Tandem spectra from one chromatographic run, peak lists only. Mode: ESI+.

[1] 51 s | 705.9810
#Mass,Relative
602.0181,244
622.0307,84
644.0107,1000
645.0206,92
705.9820,309

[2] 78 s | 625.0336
#Mass,Relative
477.9891,42
540.0062,110
558.0170,35
622.0289,1000
623.0322,170

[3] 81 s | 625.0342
#Mass,Relative
477.9888,42
540.0057,117
558.0168,37
622.0285,1000
623.0314,176

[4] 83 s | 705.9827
#Mass,Relative
602.0292,120
622.0261,51
644.0089,1000
645.0192,145
646.0214,65
685.9822,72
705.9812,472

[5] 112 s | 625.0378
#Mass,Relative
477.9893,43
540.0066,112
558.0179,37
622.0289,1000
623.0319,176

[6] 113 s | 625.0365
#Mass,Relative
477.9894,46
540.0062,108
558.0173,35
622.0289,1000
623.0315,177

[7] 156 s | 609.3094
#Mass,Relative
86.0974,39
137.0572,61
183.1588,56
606.2683,45
609.3064,1000

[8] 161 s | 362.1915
#Mass,Relative
102.0929,345
145.0494,325
147.0479,424
202.1089,521
206.1429,333
362.1910,1000

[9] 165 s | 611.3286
#Mass,Relative
89.0603,66
133.0846,112
155.0720,24
177.1122,30
180.1045,27
233.0826,26
277.0994,26
343.1650,78
344.1732,80
345.1827,118
346.1903,40
411.1027,37
468.2495,24
470.2594,37
486.2623,30
567.6605,26
608.3179,114
608.8172,41
609.2425,32
609.3187,156
611.3254,1000

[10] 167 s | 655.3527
#Mass,Relative
89.0591,38
120.0786,22
133.0858,126
134.0907,25
137.0586,37
177.1125,24
180.0999,26
271.1006,23
303.1757,24
343.1532,26
349.1851,28
622.0244,28
652.3427,79
652.8394,26
653.1953,22
653.3432,38
653.8469,22
655.3508,1000

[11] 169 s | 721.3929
#Mass,Relative
89.0590,71
133.0840,47
140.0703,29
151.0375,56
177.1119,66
183.1528,32
204.1119,28
457.1913,36
479.2616,32
622.0305,37
718.3711,72
718.8829,59
719.3196,31
719.3909,35
721.3897,1000

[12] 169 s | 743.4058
#Mass,Relative
133.0856,64
151.0387,27
159.1171,26
166.0902,25
177.1105,53
204.0827,30
243.1219,51
284.1393,23
305.1836,30
383.1475,656
383.2099,31
384.1538,94
385.1635,24
532.2750,23
622.0370,26
740.3024,23
740.3967,96
740.8990,40
741.3998,40
743.4020,1000

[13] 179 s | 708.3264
#Mass,Relative
137.0601,53
147.0439,109
151.0391,377
152.0424,38
368.1483,31
396.1820,133
397.1870,56
410.1986,173
411.1972,47
439.2212,31
467.2501,84
468.2583,37
611.2762,109
612.2759,37
613.2911,1000
614.2944,423
615.2944,106
706.3259,36
708.3278,273

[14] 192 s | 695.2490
#Mass,Relative
137.0601,139
151.0397,1000
152.0425,125
163.0393,50
175.0781,31
193.0490,32
211.0618,40
259.0964,99
277.0859,35
307.0972,34
308.1016,30
309.1124,54
321.1143,43
471.1453,102
472.1511,41
481.1613,42
483.1792,47
499.1715,48

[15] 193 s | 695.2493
#Mass,Relative
137.0607,192
138.0646,38
151.0394,1000
152.0427,84
153.0525,37
193.0490,35
259.0971,121
260.0995,36
277.0900,37
297.1103,39
309.1116,60
321.1137,32
471.1403,33
483.1790,34
499.1715,34

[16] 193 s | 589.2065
#Mass,Relative
131.0482,59
137.0600,484
151.0391,1000
152.0421,79
175.0397,83
189.0547,65
199.0408,150
203.0699,87
231.0648,390
232.0681,68
233.0802,66
245.0812,57
257.0818,100
259.0983,56
295.0968,64
297.1125,237
298.1139,58
313.1093,57
321.1111,170
323.1292,70
333.1119,63
389.1366,70
391.1204,66
401.1357,69
417.1324,58
429.1354,179
466.2332,99
553.1845,100

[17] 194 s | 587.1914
#Mass,Relative
131.0501,72
137.0596,336
151.0394,1000
152.0432,83
175.0390,209
189.0565,78
199.0392,98
231.0651,199
257.0839,91
283.0974,107
293.0807,83
297.1123,189
311.0937,78
321.0753,69
321.1133,87
323.1241,61
333.1129,60
339.0865,169
340.0894,56
341.1062,55
389.1395,62
417.1328,120
429.1337,76
445.1293,80
463.1360,133
464.1444,55
558.0184,74
587.1923,93

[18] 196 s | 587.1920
#Mass,Relative
89.0591,42
137.0597,158
151.0392,1000
152.0410,66
163.0746,35
189.0554,67
199.0387,63
219.0647,41
231.0645,188
241.0863,43
257.0811,53
283.0981,40
293.0840,36
297.1073,59
311.0943,73
339.0872,41
389.1357,35
401.1384,37
419.1462,36
429.1323,35
463.1377,41
464.1417,33
464.2211,35
466.2352,37
475.9903,33
553.1818,46
558.0210,104
587.1898,34

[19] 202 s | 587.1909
#Mass,Relative
151.0393,1000
152.0421,99
195.0814,38
255.1027,216
256.1060,44
283.0963,250
284.0987,54
407.1491,122
408.1526,41
584.1619,51

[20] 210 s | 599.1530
#Mass,Relative
137.0251,43
137.0590,43
151.0407,280
189.0534,64
231.0679,33
367.0881,35
558.0085,36
597.2123,42
599.1525,1000

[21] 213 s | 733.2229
#Mass,Relative
137.0593,25
151.0392,169
152.0447,58
204.0833,20
389.1871,24
539.1685,31
579.1566,21
644.0147,36
705.2309,90
706.2371,55
731.2123,176
733.2239,1000

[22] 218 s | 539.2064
#Mass,Relative
137.0599,1000
138.0624,83
151.0393,946
163.0753,151
175.0753,407
187.0756,184
191.0703,718
192.0735,98
201.0912,157
303.1000,153
307.0959,229
313.0867,94
315.1019,97
317.1176,469
318.1238,116
321.1125,524
322.1169,137
333.1115,401
334.1159,83
335.1280,314
336.1317,87
345.1114,103
346.1174,85
347.1284,426
348.1309,110
349.1432,287
359.1267,197
521.1970,92

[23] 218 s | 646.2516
#Mass,Relative
137.0599,188
175.0755,67
187.0758,157
201.0911,168
265.0862,60
277.0857,35
291.1020,34
297.1124,1000
298.1159,175
299.1258,64
303.1020,67
307.0971,44
309.1115,47
317.1168,50
321.1121,146
323.1276,46
333.1127,109
335.1283,188
336.1326,45
347.1283,75
349.1448,45
507.1792,35
521.1954,61

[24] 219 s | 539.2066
#Mass,Relative
131.0500,38
137.0599,448
138.0631,42
151.0392,1000
152.0430,40
163.0746,74
175.0755,183
187.0761,100
191.0707,359
192.0738,41
201.0913,91
303.1033,58
307.0970,92
313.0851,48
315.1024,48
317.1180,282
318.1221,64
321.1127,270
322.1158,65
333.1126,203
334.1156,47
335.1277,153
345.1135,54
347.1290,225
348.1301,42
349.1428,146
359.1287,140
360.1313,40

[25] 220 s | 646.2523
#Mass,Relative
137.0599,176
151.0760,35
175.0760,69
187.0756,146
201.0911,156
265.0863,57
291.1027,43
297.1124,1000
298.1157,186
299.1259,75
303.1016,56
307.0967,45
309.1113,37
317.1180,46
321.1124,124
322.1154,32
323.1269,41
333.1135,115
335.1278,195
347.1285,67
349.1418,47
443.1485,33
507.1810,35
521.1965,66

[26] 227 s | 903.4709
#Mass,Relative
137.0600,17
147.0786,10
151.0400,26
259.0963,9
274.0915,12
339.1184,10
463.1407,21
704.2443,9
901.4521,21
903.4709,1000

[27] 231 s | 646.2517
#Mass,Relative
137.0599,172
151.0399,40
175.0766,67
187.0754,163
201.0921,205
265.0882,53
277.0871,49
291.1028,40
297.1123,1000
298.1167,248
299.1269,81
303.1022,40
307.0994,42
309.1136,39
317.1164,45
321.1108,144
322.1166,45
323.1292,49
333.1129,138
334.1182,39
335.1281,219
336.1304,36
347.1290,70
349.1433,50
495.1767,33
507.1802,35
521.1927,58
522.2009,32

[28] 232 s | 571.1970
#Mass,Relative
131.0507,72
137.0598,672
138.0627,64
151.0396,1000
152.0421,63
175.0403,108
199.0758,140
259.0982,75
293.0791,74
309.0758,53
325.1063,55
337.1064,103
362.1149,427
363.1182,141
369.1151,56
373.1429,99
388.1299,266
389.1402,166
390.1412,159
401.1376,66
402.1477,51
432.1235,152
445.1281,68
497.1969,69
525.1906,244
526.1924,81
569.1843,70
571.1912,182

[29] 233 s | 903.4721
#Mass,Relative
72.0829,48
137.0600,73
151.0394,188
152.0418,63
343.1489,50
437.1865,64
459.1349,55
558.1791,55
903.4693,1000

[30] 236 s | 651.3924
#Mass,Relative
137.0601,160
149.0593,38
151.0752,154
163.0747,44
191.1045,43
203.1080,174
205.1173,47
217.1215,55
299.1312,38
309.1135,100
321.1123,79
353.1345,47
425.1375,48
445.1582,57
457.1621,91
622.0170,40
649.2836,132
651.3926,1000

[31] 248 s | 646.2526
#Mass,Relative
137.0605,299
175.0747,141
177.0890,61
187.0749,411
201.0908,431
202.0963,55
265.0860,69
277.0881,92
291.1006,68
297.1128,1000
298.1167,184
299.1267,108
303.1029,81
307.0982,68
309.1126,67
317.1183,60
321.1124,225
323.1263,62
333.1136,286
334.1169,60
335.1278,243
336.1318,77
347.1277,218
349.1429,67
469.1637,65
521.1997,97
522.1983,72
644.0179,63

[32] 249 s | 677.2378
#Mass,Relative
137.0598,546
151.0389,1000
152.0430,96
153.0529,109
163.0760,108
191.0694,100
265.0872,111
293.0782,433
294.0879,158
297.1152,156
319.0984,238
323.1286,126
325.1078,510
326.1123,170
327.1200,88
337.1456,540
338.1465,86
339.1567,138
351.1222,183
352.1278,80
363.1223,112
364.1316,393
365.1355,128
375.1216,107
499.1819,97
526.1984,388
527.2058,248
677.2387,406

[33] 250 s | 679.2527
#Mass,Relative
131.0494,100
137.0601,790
151.0393,1000
153.0561,174
159.0427,189
191.0691,189
259.0979,116
293.0811,183
297.1122,297
307.0966,101
325.1068,287
337.1438,384
338.1454,101
348.1479,111
351.1569,409
362.1154,97
363.1213,175
364.1307,902
365.1353,232
385.1326,102
403.1490,101
524.1824,131
525.1921,167
526.1949,292
527.2054,386
528.2086,135
677.2357,203
679.2540,100

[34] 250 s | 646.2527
#Mass,Relative
137.0612,347
175.0771,175
187.0759,461
201.0907,380
202.0957,69
265.0862,57
277.0856,89
291.1010,73
297.1122,1000
298.1167,177
299.1260,203
303.1005,112
307.0964,108
309.1133,119
317.1159,146
321.1111,247
323.1263,66
333.1115,268
335.1310,425
336.1327,114
347.1276,149
349.1423,77
469.1652,70
495.1816,88
507.1795,78
521.1967,160
522.2014,57
644.0070,73

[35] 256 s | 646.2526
#Mass,Relative
137.0603,220
175.0758,137
177.0906,50
187.0763,420
188.0787,58
201.0912,455
202.0937,65
265.0873,72
291.1047,69
297.1126,1000
298.1156,157
299.1281,154
303.1015,70
307.0977,98
308.1061,52
317.1118,51
321.1139,238
323.1255,70
333.1130,295
334.1203,70
335.1282,206
336.1331,62
345.1118,72
347.1283,164
348.1336,53
349.1417,58
507.1773,51
521.1957,125

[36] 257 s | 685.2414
#Mass,Relative
137.0600,206
151.0399,141
151.0752,500
152.0790,71
157.0657,54
159.0809,46
163.0736,54
165.0901,57
189.0894,83
203.1077,385
205.0857,128
205.1208,73
233.0817,788
234.0815,69
281.1188,132
291.1226,43
311.1290,604
312.1320,164
313.1405,61
327.1585,403
328.1634,100
329.1387,103
339.1216,50
357.1352,1000
357.2820,78
358.1384,278
415.2863,81
685.2348,146

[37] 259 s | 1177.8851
#Mass,Relative
339.2690,60
357.2798,1000
358.2829,258
359.2861,34
375.2902,174
376.2937,48
785.5928,134
786.5961,72

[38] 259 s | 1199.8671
#Mass,Relative
415.2827,1000
416.2863,258
417.2890,40
433.2934,90
807.5743,177
808.5771,95

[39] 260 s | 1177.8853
#Mass,Relative
339.2694,60
357.2794,1000
358.2832,240
375.2902,140
376.2927,41
785.5911,88
786.5942,44

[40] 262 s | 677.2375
#Mass,Relative
137.0599,425
151.0391,919
159.0428,319
163.0762,131
175.1126,163
207.1389,291
239.0723,113
259.0961,127
313.1095,163
325.1067,109
350.1635,1000
350.6653,480
351.1644,163
352.1639,198
362.1153,768
363.1219,379
364.1277,244
369.1319,160
387.1475,391
401.1382,398
493.1649,303
494.1655,126
507.1809,163
509.1600,151
523.1758,256
524.1831,726
525.1899,731
526.1952,255

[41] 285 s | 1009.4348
#Mass,Relative
137.0605,150
138.0609,57
151.0388,1000
152.0435,56
167.0340,52
168.0648,53
175.1152,74
186.0750,57
204.0858,102
205.1227,145
215.1069,122
217.1208,99
259.0959,107
321.1049,77
325.1005,58
341.1732,55
349.1407,92
359.1249,82
366.1328,54
473.1935,89
483.1788,460
484.1816,129
485.1895,54
501.2010,67
515.1887,55
991.4238,84
1007.4119,54

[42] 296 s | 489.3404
#Mass,Relative
487.3369,149
489.3408,1000

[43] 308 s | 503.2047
#Mass,Relative
92.0519,50
123.0443,34
137.0616,34
151.0726,36
156.0115,174
157.0154,58
219.1742,1000
220.1782,155
285.0229,73
287.0269,34
310.2132,38
340.1381,36
374.1765,35
487.1713,50
500.3787,40
501.3155,87
503.2095,146

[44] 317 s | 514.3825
#Mass,Relative
84.0828,87
163.1482,81
286.1042,69
339.1623,95
341.1597,111
359.1904,123
369.1824,75
369.2093,85
385.3502,97
391.1942,76
397.2412,77
398.2418,81
399.1945,83
413.2124,592
414.2159,157
415.2127,1000
416.2153,322
417.2099,382
429.2120,83
431.2273,437
432.2206,97
433.2251,291
434.2281,64
435.2204,106
449.2341,230
451.2751,85
467.2491,78
469.2462,93

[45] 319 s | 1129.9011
#Mass,Relative
149.1329,32
195.1385,32
323.2743,49
341.2844,131
342.2884,35
359.2951,1000
360.2986,256
361.3011,35

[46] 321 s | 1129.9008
#Mass,Relative
149.1329,60
151.0386,38
195.1378,37
209.1544,38
237.1856,41
245.2262,65
249.1846,53
323.2744,52
341.2851,172
359.2937,1000
360.2969,318
361.3083,47

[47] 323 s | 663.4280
#Mass,Relative
229.1539,240
622.0250,147
661.4052,70
663.4293,1000

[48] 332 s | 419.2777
#Mass,Relative
129.0519,39
133.1050,11
149.1324,11
277.0672,109
278.0705,14
293.1365,28
321.1527,12
333.1695,18
339.1689,14
339.2189,33
357.2333,13
393.1987,19
417.2255,98
419.2772,1000

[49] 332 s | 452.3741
#Mass,Relative
100.1140,56
118.0490,149
128.1066,826
129.1082,42
146.1168,170
151.0766,66
173.1343,83
174.1123,1000
175.1170,96
238.1731,49
381.1156,85

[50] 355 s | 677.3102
#Mass,Relative
213.0860,48
351.1595,96
395.2079,41
539.2328,39
677.3090,1000

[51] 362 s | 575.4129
#Mass,Relative
133.0990,23
233.0774,19
271.2059,16
283.2682,22
395.3673,41
413.3777,67
414.3882,31
535.2720,118
536.2723,36
572.0260,19
573.3549,21
575.4133,1000
